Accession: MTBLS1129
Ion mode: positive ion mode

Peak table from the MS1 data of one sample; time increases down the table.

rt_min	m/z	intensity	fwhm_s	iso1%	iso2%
4.05	722.946	1.7e4	3	-	-
4.05	968.548	1.7e4	2	-	-
4.05	592.541	1.6e4	2	51	-
4.05	730.920	1.5e4	2	-	-
4.05	577.161	1.4e4	3	-	-
4.05	966.569	1.4e4	1	129	-
4.05	600.141	1.3e4	2	-	-
4.05	596.742	1.3e4	1	-	-
4.05	730.190	1.3e4	2	-	-
4.05	591.336	1.3e4	2	-	-
4.05	732.419	1.3e4	2	-	-
4.05	730.669	1.3e4	2	78	-
4.05	571.749	1.2e4	1	-	-
4.05	592.334	1.1e4	2	-	-
4.05	600.941	1.1e4	2	-	-
4.05	721.160	8.5e3	2	90	-
4.06	740.698	4.4e4	3	-	-
4.06	591.764	4.3e4	2	-	-
4.06	977.938	3.8e4	2	162	-
4.06	596.563	3.5e4	2	-	-
4.06	979.591	3.1e4	2	147	-
4.06	596.942	2.8e4	2	-	-
4.06	597.342	2.3e4	2	-	-
4.06	983.225	2.1e4	2	-	-
4.06	608.748	1.9e4	2	-	-
4.06	743.426	1.8e4	2	-	-
4.06	595.773	1.8e4	1	-	-
4.06	733.951	1.6e4	2	-	-
4.06	983.563	1.5e4	2	-	-
4.06	741.927	1.4e4	2	-	-
4.06	599.144	1.4e4	2	-	-
4.06	981.238	1.4e4	2	151	-
4.06	597.542	1.3e4	2	-	-
4.06	742.919	1.2e4	1	-	-
4.06	734.207	1.1e4	2	-	-
4.06	714.433	9.7e3	2	-	-
4.06	983.884	8.8e3	1	-	-
4.06	493.296	8.7e3	2	-	-
4.06	493.130	8.6e3	2	-	-
4.06	751.699	4.3e4	2	-	-
4.06	600.567	4.1e4	2	59	-
4.06	992.609	4.0e4	2	190	-
4.06	600.366	3.6e4	2	-	-
4.06	599.774	3.6e4	2	-	-
4.06	751.450	3.2e4	2	118	-
4.06	994.267	3.1e4	2	176	-
4.06	599.374	2.8e4	1	-	-
4.06	604.575	2.3e4	2	-	-
4.06	743.175	2.1e4	2	59	-
4.06	506.977	2.0e4	2	-	-
4.06	754.436	1.9e4	2	-	-
4.06	998.233	1.9e4	2	-	-
4.06	585.964	1.7e4	2	-	-
4.06	996.581	1.7e4	1	-	-
4.06	607.364	1.6e4	2	-	-
4.06	601.344	1.6e4	2	63	-
4.06	607.946	1.6e4	1	-	-
4.06	598.342	1.6e4	1	-	-
4.06	606.347	1.5e4	2	-	-
4.06	997.569	1.5e4	2	-	-
4.06	741.676	1.4e4	2	86	-
4.06	609.748	1.2e4	2	-	-
4.06	606.745	1.0e4	1	-	-
4.06	593.742	9.7e3	2	-	-
4.06	593.337	7.7e3	2	-	-
4.07	599.575	4.7e4	2	-	-
4.07	613.378	2.8e4	2	-	-
4.07	995.266	2.4e4	2	-	-
4.07	514.311	2.3e4	2	116	-
4.07	507.142	2.3e4	2	-	-
4.07	754.180	2.1e4	1	72	-
4.07	510.815	2.1e4	2	-	-
4.07	506.313	2.0e4	2	-	-
4.07	744.957	2.0e4	3	-	-
4.07	599.995	1.8e4	1	-	-
4.07	507.971	1.6e4	2	-	-
4.07	506.146	1.6e4	2	-	-
4.07	605.546	1.6e4	2	-	-
4.07	752.934	1.6e4	2	-	-
4.07	507.806	1.5e4	2	-	-
4.07	617.753	1.5e4	2	-	-
4.07	608.945	1.5e4	2	-	-
4.07	610.147	1.4e4	1	-	-
4.07	503.647	1.3e4	2	-	-
4.07	504.307	1.2e4	2	-	-
4.07	995.599	1.2e4	1	-	-
4.07	610.749	1.0e4	1	-	-
4.07	618.750	1.0e4	1	-	-
4.07	609.945	9.7e3	2	-	-
4.07	602.544	8.8e3	1	-	-
4.07	608.385	4.6e4	2	-	-
4.07	609.371	4.4e4	2	-	-
4.07	762.708	4.3e4	2	-	-
4.07	614.767	3.5e4	1	-	-
4.07	609.575	3.4e4	2	-	-
4.07	762.458	3.3e4	2	104	-
4.07	513.652	3.2e4	2	-	-
4.07	514.479	3.1e4	1	-	-
4.07	609.172	2.9e4	2	-	-
4.07	513.493	2.9e4	2	-	-
4.07	765.189	2.7e4	2	60	-
4.07	617.974	2.5e4	2	-	-
4.07	612.387	2.5e4	2	-	-
4.07	603.577	2.4e4	2	-	-
4.07	515.143	2.3e4	2	41	-
4.07	622.184	2.3e4	2	-	-
4.07	598.162	2.1e4	1	-	-
4.07	763.942	2.1e4	2	-	-
4.07	513.818	2.0e4	1	-	-
4.07	511.640	1.9e4	2	-	-
4.07	510.648	1.9e4	2	-	-
4.07	601.771	1.8e4	2	-	-
4.07	616.751	1.8e4	1	-	-
4.07	614.350	1.7e4	1	58	-
4.07	616.553	1.7e4	2	-	-
4.07	514.142	1.6e4	2	-	-
4.07	763.209	1.6e4	2	-	-
4.07	615.552	1.5e4	1	-	-
4.07	615.151	1.4e4	2	-	-
4.07	763.688	1.3e4	1	-	-
4.07	766.714	1.2e4	1	-	-
4.07	139.988	9.0e3	41	-	-
4.08	617.187	4.7e4	1	-	-
4.08	521.821	4.6e4	2	51	-
4.08	520.991	4.3e4	2	-	-
4.08	521.652	3.9e4	2	82	-
4.08	618.178	3.9e4	2	-	-
4.08	761.966	3.5e4	2	-	-
4.08	520.827	3.4e4	2	102	-
4.08	773.465	3.4e4	2	105	-
4.08	522.648	3.2e4	2	-	-
4.08	618.379	2.9e4	2	-	-
4.08	623.355	2.8e4	3	51	-
4.08	616.983	2.6e4	1	-	-
4.08	766.967	2.3e4	2	-	-
4.08	517.986	2.3e4	2	-	-
4.08	774.218	1.9e4	2	-	-
4.08	520.164	1.8e4	2	-	-
4.08	625.553	1.8e4	1	-	-
4.08	775.939	1.8e4	1	150	-
4.08	635.165	1.7e4	2	-	-
4.08	774.697	1.6e4	1	90	-
4.08	623.155	1.4e4	1	-	-
4.08	528.991	5.0e4	2	-	-
4.08	625.990	4.8e4	2	-	-
4.08	626.982	4.1e4	2	-	-
4.08	626.194	4.0e4	1	-	-
4.08	623.573	3.8e4	2	-	-
4.08	784.470	3.7e4	2	107	-
4.08	527.508	3.5e4	2	-	-
4.08	630.992	3.0e4	2	-	-
4.08	634.365	2.7e4	2	-	-
4.08	529.818	2.5e4	2	115	-
4.08	615.776	2.5e4	2	-	-
4.08	518.982	2.2e4	1	-	-
4.08	635.365	2.1e4	2	-	-
4.08	776.701	2.1e4	2	-	-
4.08	787.704	2.0e4	2	-	-
4.08	634.164	2.0e4	1	-	-
4.08	527.335	1.9e4	1	133	-
4.08	785.956	1.9e4	1	-	-
4.08	777.973	1.8e4	2	-	-
4.08	615.977	1.7e4	1	-	-
4.08	519.150	1.7e4	2	-	-
4.08	626.557	1.5e4	2	-	-
4.08	627.759	1.4e4	1	-	-
4.08	520.005	1.3e4	1	-	-
4.09	640.589	4.8e4	2	-	-
4.09	634.795	4.5e4	2	-	-
4.09	793.744	4.5e4	2	134	-
4.09	525.493	3.9e4	2	-	-
4.09	529.985	3.6e4	2	-	-
4.09	638.821	3.4e4	2	-	-
4.09	537.321	3.3e4	2	76	-
4.09	627.184	3.3e4	2	-	-
4.09	640.969	3.1e4	2	-	-
4.09	619.179	3.0e4	2	-	-
4.09	621.188	3.0e4	3	-	-
4.09	525.323	3.0e4	2	115	-
4.09	639.795	2.8e4	1	-	-
4.09	798.210	2.8e4	2	71	-
4.09	634.566	2.5e4	2	-	-
4.09	534.678	2.5e4	2	-	-
4.09	526.149	2.4e4	2	-	-
4.09	787.458	2.4e4	2	-	-
4.09	642.970	2.2e4	1	-	-
4.09	632.161	2.0e4	2	-	-
4.09	524.504	1.4e4	1	101	-
4.09	644.592	5.0e4	2	-	-
4.09	649.394	4.8e4	2	-	-
4.09	532.657	4.5e4	2	84	-
4.09	795.728	4.5e4	2	-	-
4.09	532.828	4.4e4	2	-	-
4.09	635.790	4.4e4	1	-	-
4.09	536.009	4.4e4	2	-	-
4.09	535.011	4.2e4	2	-	-
4.09	542.362	3.9e4	2	-	-
4.09	795.970	3.6e4	2	-	-
4.09	534.844	3.5e4	1	-	-
4.09	629.996	3.4e4	2	-	-
